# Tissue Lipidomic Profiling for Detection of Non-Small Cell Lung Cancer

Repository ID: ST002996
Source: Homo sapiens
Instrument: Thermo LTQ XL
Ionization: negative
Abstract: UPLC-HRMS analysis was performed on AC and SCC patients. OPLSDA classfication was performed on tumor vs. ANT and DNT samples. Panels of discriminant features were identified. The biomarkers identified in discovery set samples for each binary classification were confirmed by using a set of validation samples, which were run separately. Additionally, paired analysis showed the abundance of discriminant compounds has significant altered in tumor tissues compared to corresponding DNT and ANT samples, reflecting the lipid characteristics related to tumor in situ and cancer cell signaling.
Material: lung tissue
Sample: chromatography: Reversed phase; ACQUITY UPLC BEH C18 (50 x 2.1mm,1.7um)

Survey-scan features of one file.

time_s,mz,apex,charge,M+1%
133,175.828,1.1e5,-,-
133,481.300,9.4e4,-,-
133,451.326,9.0e4,-,-
133,663.251,7.9e4,-,-
134,547.367,1.1e6,1,41
134,455.319,1.0e6,1,29
134,533.292,9.0e5,1,32
134,173.008,6.9e5,-,-
134,931.618,5.5e5,1,64
134,953.600,4.5e5,1,65
134,195.810,4.2e5,-,-
134,518.143,3.2e5,-,-
134,520.140,2.7e5,-,-
134,162.838,2.4e5,-,-
134,517.356,2.2e5,-,-
134,325.078,1.7e5,-,-
134,595.263,1.6e5,1,31
134,788.512,1.5e5,-,-
134,180.859,1.4e5,-,-
134,177.859,1.4e5,-,-
134,535.181,1.3e5,-,-
134,463.311,1.1e5,-,-
134,1013.679,1.1e5,-,-
134,522.138,9.2e4,-,-
134,503.948,8.8e4,-,-
134,506.142,8.8e4,-,-
134,271.957,8.5e4,-,-
134,179.860,8.4e4,-,-
134,212.849,8.0e4,-,-
134,534.183,7.9e4,-,-
134,549.267,7.8e4,-,-
135,546.370,3.2e5,-,-
135,160.841,3.1e5,-,-
135,454.323,2.6e5,-,-
135,307.934,1.9e5,-,-
135,787.515,1.5e5,-,-
135,260.772,1.4e5,-,-
135,308.985,1.2e5,-,-
135,467.972,9.9e4,-,-
135,501.952,9.3e4,-,-
